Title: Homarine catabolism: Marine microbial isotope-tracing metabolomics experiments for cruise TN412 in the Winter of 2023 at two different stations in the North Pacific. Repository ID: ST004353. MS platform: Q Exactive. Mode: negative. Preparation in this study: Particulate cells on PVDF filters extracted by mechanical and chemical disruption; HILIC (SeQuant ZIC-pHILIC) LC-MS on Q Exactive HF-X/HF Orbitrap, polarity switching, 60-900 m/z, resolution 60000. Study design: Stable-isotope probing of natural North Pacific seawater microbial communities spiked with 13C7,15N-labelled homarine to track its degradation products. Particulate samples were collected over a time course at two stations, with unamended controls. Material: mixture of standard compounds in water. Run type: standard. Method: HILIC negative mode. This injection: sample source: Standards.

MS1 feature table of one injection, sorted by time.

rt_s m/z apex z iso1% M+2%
867 119.060 5.4e4 - - -
867 191.093 5.3e4 - - -
867 190.073 5.1e4 - - -
867 200.094 4.8e4 - - -
868 105.045 2.6e5 - - -
868 131.035 2.1e5 - - -
868 130.040 1.8e5 - - -
868 157.051 1.8e5 - - -
868 118.040 1.7e5 - - -
868 171.067 1.4e5 - - -
868 162.067 1.2e5 - - -
868 144.056 7.9e4 - - -
868 61.005 5.5e4 - - -
868 120.056 2.3e5 - - -
868 89.013 8.3e4 - - -
869 362.051 3.7e5 1 14 -
869 61.027 6.9e4 - - -
870 134.035 2.0e5 - - -
870 202.073 4.9e4 - - -
871 148.051 2.6e5 - - -
871 122.035 2.1e5 - - -
871 123.055 2.0e5 - - -
871 163.062 2.0e5 - - -
871 135.055 6.6e4 - - -
871 160.051 5.7e4 - - -
871 164.046 5.4e4 - - -
872 156.000 6.0e4 - - -
877 259.023 4.5e5 1 6 -
878 146.072 7.8e4 - - -
878 212.018 4.8e4 - - -
879 101.060 1.4e5 - - -
879 527.958 1.1e5 - - -
879 190.940 8.7e4 - - -
879 286.915 5.4e4 - - -
880 742.069 1.7e5 1 25 -
880 226.927 1.1e5 - - -
880 309.507 1.0e5 - - -
880 114.925 9.5e4 - - -
880 263.475 8.4e4 - - -
880 177.078 5.9e4 - - -
880 61.017 2.4e5 - - -
881 71.013 1.3e5 - - -
882 61.017 4.6e5 - - -
882 61.001 3.2e5 - - -
882 212.236 5.3e4 - - -
883 284.918 7.7e4 - - -
883 228.924 6.4e4 - - -
883 168.981 4.8e4 - - -
884 215.009 5.1e4 - - -
890 116.927 3.8e5 - - -
890 222.930 6.2e4 - - -
892 107.035 3.3e5 - - -
892 91.029 2.8e5 - - -
892 132.056 2.5e5 - - -
892 133.984 1.9e5 - - -
892 107.024 7.8e4 - - -
892 122.035 7.4e4 - - -
892 93.008 5.4e4 - - -
893 116.927 4.1e5 - - -
893 103.998 1.7e5 - - -
896 263.912 5.1e4 - - -
897 145.051 9.0e4 - - -
897 157.051 7.6e4 - - -
897 118.040 6.2e4 - - -
898 107.035 2.2e5 - - -
901 83.024 3.5e5 - - -
901 136.051 9.6e4 - - -
902 150.066 5.4e4 - - -
905 190.918 4.8e4 - - -
905 61.005 4.7e4 - - -
906 126.988 5.0e4 - - -
906 305.069 1.0e5 - - -
907 611.145 2.7e5 1 23 -
907 689.088 2.0e5 1 28 -
907 212.989 9.0e4 - - -
908 344.040 1.4e5 - - -
908 355.025 7.2e4 - - -
909 191.019 2.6e5 - - -
912 79.956 2.8e5 - - -
912 178.950 7.7e4 - - -
913 96.975 9.4e4 - - -
913 97.958 4.6e4 - - -
914 136.939 3.7e5 - - -
914 61.017 2.6e5 - - -
914 152.917 1.2e5 - - -
914 137.940 1.1e5 - - -
914 61.027 7.1e4 - - -
914 118.941 6.6e4 - - -
914 138.937 5.1e4 - - -
915 98.955 2.0e5 - - -
915 268.899 5.0e4 - - -
916 61.002 2.2e5 - - -
918 252.921 7.4e4 - - -
919 61.017 2.9e5 - - -
919 194.930 1.0e5 - - -
919 92.049 1.2e5 - - -
919 184.985 4.6e4 - - -
920 176.932 5.0e4 - - -
921 210.908 7.3e4 - - -
925 61.004 5.2e4 - - -
927 141.001 9.5e4 - - -
928 116.927 4.6e5 - - -
928 146.024 5.4e4 - - -
929 123.055 1.5e5 - - -
929 214.081 1.3e5 - - -
929 61.027 6.6e4 - - -
929 172.062 6.6e4 - - -
929 67.029 5.4e4 - - -
934 114.019 5.4e4 - - -
934 193.973 4.7e4 - - -
935 135.944 2.1e5 - - -
936 237.124 5.3e4 - - -
937 161.046 8.1e4 - - -
937 135.055 6.4e4 - - -
937 161.082 4.7e4 - - -
937 169.051 4.6e4 - - -
938 92.024 4.0e5 - - -
938 105.045 3.9e5 - - -
938 120.056 3.8e5 - - -
938 145.051 3.7e5 - - -
938 121.051 3.2e5 - - -
938 131.035 3.2e5 - - -
938 136.051 3.1e5 - - -
938 148.051 3.0e5 - - -
938 163.062 2.9e5 - - -
938 130.040 2.8e5 - - -
938 134.035 2.7e5 - - -
938 133.051 2.6e5 - - -
938 122.035 2.6e5 - - -
938 118.040 2.5e5 - - -
938 123.055 2.5e5 - - -
938 110.035 2.2e5 - - -
938 157.051 2.0e5 - - -
938 107.024 2.0e5 - - -
938 150.066 2.0e5 - - -
938 171.067 1.8e5 - - -
938 159.067 1.7e5 1 15 -
938 90.009 1.7e5 - - -
938 175.062 1.7e5 - - -
938 121.040 1.5e5 - - -
938 162.066 1.5e5 - - -
938 93.008 1.5e5 - - -
938 186.078 1.4e5 - - -
938 147.067 1.3e5 - - -
938 149.046 1.2e5 - - -
938 160.051 1.2e5 - - -
938 116.024 1.2e5 - - -
938 144.056 1.1e5 - - -
938 96.056 1.1e5 - - -
938 138.066 1.1e5 - - -
938 89.013 1.0e5 - - -
938 177.078 1.0e5 - - -
938 119.024 9.3e4 - - -
938 198.078 8.7e4 - - -
938 146.071 8.7e4 - - -
938 190.073 8.7e4 - - -
938 137.035 8.6e4 - - -
938 133.040 8.3e4 - - -
938 172.062 7.7e4 - - -
938 173.083 7.7e4 - - -
938 187.062 7.6e4 - - -
938 108.056 7.6e4 - - -
938 119.060 6.8e4 - - -
938 94.029 6.8e4 - - -
938 174.067 6.7e4 - - -
938 146.035 6.3e4 - - -
938 142.040 6.2e4 - - -
938 96.008 6.0e4 - - -
938 164.046 5.8e4 - - -
938 173.046 5.7e4 - - -
938 201.078 5.5e4 - - -
938 200.094 5.4e4 - - -
938 188.057 5.4e4 - - -
938 184.062 5.2e4 - - -
938 127.050 5.2e4 - - -
938 120.019 5.2e4 - - -
938 166.061 5.1e4 - - -
939 115.029 4.9e4 - - -
940 116.927 3.9e5 - - -
940 69.008 8.9e4 - - -
940 264.911 4.8e4 - - -
941 82.029 3.1e5 - - -
941 140.046 5.8e4 - - -
941 165.077 5.4e4 - - -
944 135.067 5.6e4 - - -
944 100.039 5.6e4 - - -
944 80.916 4.9e4 - - -
944 81.045 2.2e5 - - -
944 95.024 1.8e5 - - -
944 118.040 1.7e5 - - -
944 86.024 1.5e5 - - -
944 111.055 1.2e5 - - -
944 189.078 9.7e4 - - -
944 111.019 8.8e4 - - -
944 202.073 7.4e4 - - -
944 162.078 4.8e4 - - -
945 271.901 5.1e4 - - -
946 68.013 4.1e5 - - -
946 82.040 2.5e5 - - -
946 98.024 1.4e5 - - -
946 99.019 7.3e4 - - -
946 139.050 5.8e4 - - -
947 87.044 2.4e5 - - -
947 66.008 2.1e5 - - -
947 124.051 1.6e5 - - -
947 108.019 1.6e5 - - -
947 97.040 1.2e5 - - -
947 125.035 9.6e4 - - -
947 134.071 6.7e4 - - -
948 348.881 6.3e4 - - -
951 117.019 5.5e4 - - -
953 61.017 3.2e5 - - -
954 93.972 6.8e4 - - -
956 82.029 2.2e5 - - -
956 136.051 1.9e5 - - -
956 111.055 1.3e5 - - -
956 65.997 1.3e5 - - -
956 96.008 6.1e4 - - -
957 166.965 1.8e5 - - -
958 214.081 1.1e5 - - -
958 61.004 4.8e4 - - -
963 61.017 1.2e5 - - -
964 91.021 1.7e5 - - -
964 89.023 5.2e4 - - -
971 71.013 4.7e4 - - -
972 61.017 3.1e5 - - -
973 65.013 2.7e5 - - -
973 214.080 1.4e5 - - -
973 240.871 7.9e4 - - -
974 82.029 2.1e5 - - -
974 148.051 2.1e5 - - -
974 66.008 1.6e5 - - -
974 95.024 1.3e5 - - -
974 110.035 1.3e5 - - -
974 65.997 1.1e5 - - -
974 97.040 8.7e4 - - -
974 111.019 6.4e4 - - -
974 234.872 6.4e4 - - -
974 67.029 5.2e4 - - -
974 239.871 4.7e4 - - -
975 237.871 6.1e4 - - -
975 61.027 5.7e4 - - -
975 238.870 5.7e4 - - -
975 135.982 4.6e4 - - -
975 166.952 4.6e4 - - -
976 76.990 4.4e5 - - -
976 61.017 1.2e5 - - -
976 100.039 4.9e4 - - -
977 81.045 1.3e5 - - -
977 76.969 1.1e5 - - -
978 132.056 4.4e5 - - -
978 68.013 3.1e5 - - -
978 92.024 2.8e5 - - -
978 134.035 2.0e5 - - -
978 163.062 1.8e5 - - -
978 150.066 1.3e5 - - -
978 121.040 1.2e5 - - -
978 147.067 1.1e5 - - -
978 108.019 9.0e4 - - -
978 189.078 8.1e4 - - -
978 161.046 6.9e4 - - -
978 116.024 6.9e4 - - -
978 156.000 6.1e4 - - -
978 202.073 5.7e4 - - -
978 198.078 5.6e4 - - -
978 135.055 5.1e4 - - -
978 89.023 5.0e4 - - -
978 150.030 4.8e4 - - -
978 96.008 4.7e4 - - -
980 136.051 2.4e5 - - -
980 121.051 1.8e5 - - -
980 123.055 1.6e5 - - -
980 131.035 1.6e5 - - -
980 133.051 1.6e5 - - -
980 130.040 1.5e5 - - -
980 118.040 1.4e5 - - -
980 159.067 1.3e5 - - -
980 171.067 1.3e5 - - -
980 157.051 1.2e5 - - -
980 107.043 1.1e5 - - -
980 124.051 1.0e5 - - -
980 144.056 6.8e4 - - -
981 61.001 2.9e5 - - -
981 173.082 5.3e4 - - -
981 220.944 4.7e4 - - -
982 326.875 4.7e4 - - -
984 61.004 5.0e4 - - -
985 61.027 5.8e4 - - -
986 145.051 2.7e5 - - -
986 120.056 2.3e5 - - -
986 105.045 2.1e5 - - -
986 118.040 1.4e5 - - -
986 157.051 1.2e5 - - -
986 186.078 1.1e5 - - -
986 172.062 6.6e4 - - -
986 119.024 6.5e4 - - -
986 69.008 6.0e4 - - -
986 146.071 5.6e4 - - -
986 114.019 5.3e4 - - -
986 146.035 5.1e4 - - -
991 61.036 7.3e4 - - -
995 121.028 8.5e4 - - -
996 118.926 5.3e4 - - -
998 117.928 1.9e5 - - -
998 128.071 8.6e4 - - -
999 114.933 1.0e5 - - -
999 271.901 4.9e4 - - -
1001 249.146 7.2e4 - - -
1002 120.056 1.8e5 - - -
1002 107.024 1.0e5 - - -
1002 116.024 5.0e4 - - -
1002 119.024 4.7e4 - - -
1003 187.145 6.3e4 - - -
1003 94.963 6.0e4 - - -
1006 194.905 1.3e5 - - -
1009 61.005 5.6e4 - - -
1009 198.956 4.8e4 - - -
1012 68.013 3.6e5 - - -
1012 138.030 5.0e4 - - -
1013 163.062 2.5e5 - - -
1013 123.055 2.0e5 - - -
1013 157.051 1.9e5 - - -
1013 159.067 1.9e5 - - -
1013 93.008 1.6e5 - - -
1013 89.013 1.2e5 - - -
1014 183.067 5.8e4 - - -
1016 158.046 5.1e4 - - -
1017 66.009 3.3e5 - - -
1017 148.051 3.1e5 - - -
1017 122.035 2.9e5 - - -
1017 134.035 2.8e5 - - -
1017 131.035 2.8e5 - - -
1017 81.045 2.8e5 - - -
1017 107.024 2.3e5 - - -
1017 162.067 1.4e5 - - -
1017 99.019 1.0e5 - - -
1017 84.019 7.1e4 - - -
1017 147.030 5.4e4 - - -
1017 127.050 4.7e4 - - -
1018 250.922 4.7e4 - - -
1021 152.046 7.5e4 - - -
1021 123.019 6.8e4 - - -
1021 115.029 5.2e4 - - -
1021 151.062 4.7e4 - - -
1021 190.918 4.7e4 - - -
1022 136.051 3.9e5 - - -
1022 61.001 3.6e5 - - -
1022 82.029 3.3e5 - - -
1022 82.040 3.3e5 - - -
1022 97.040 1.5e5 - - -
1022 172.062 9.0e4 - - -
1022 98.035 8.5e4 - - -
1022 113.035 7.9e4 - - -
1022 79.029 6.8e4 - - -
1022 94.004 6.8e4 - - -
1022 134.071 6.7e4 - - -
1022 76.003 5.3e4 - - -
1022 120.019 4.9e4 - - -
1022 92.032 4.8e4 - - -
1023 61.017 3.2e5 - - -
1023 543.953 5.1e4 - - -
1027 110.035 2.7e5 - - -
1027 121.040 1.9e5 - - -
1027 61.002 1.7e5 - - -
1027 111.019 1.2e5 - - -
1027 150.030 6.8e4 - - -
1027 135.067 6.3e4 - - -
1027 165.078 5.4e4 - - -
1027 112.039 4.9e4 - - -
1029 166.952 5.2e4 - - -
1032 184.007 5.6e4 - - -
1032 190.918 5.0e4 - - -
1033 91.021 1.5e5 - - -
1034 256.947 8.3e4 - - -
1034 179.941 4.8e4 - - -
1034 271.901 4.7e4 - - -
1035 61.017 1.8e5 - - -
1037 76.990 4.1e5 - - -
1040 118.926 6.6e4 - - -
1040 220.944 5.4e4 - - -
1042 99.019 1.1e5 - - -
1043 135.982 4.9e4 - - -
1044 115.075 1.8e5 - - -
1046 164.082 7.4e4 - - -
1048 104.024 8.1e4 - - -
1048 160.062 7.7e4 - - -
1048 61.027 6.8e4 - - -
1049 264.911 5.2e4 - - -
1049 198.956 4.9e4 - - -
1050 175.062 3.2e5 - - -
1050 190.974 3.1e5 - - -
1050 111.019 1.8e5 - - -
1050 61.017 1.6e5 - - -
1050 162.078 6.7e4 - - -
1050 172.051 6.2e4 - - -
1050 61.004 5.0e4 - - -
1051 157.051 4.8e5 - - -
1051 93.008 4.7e5 - - -
1051 159.067 4.7e5 1 10 -
1051 90.009 4.6e5 - - -
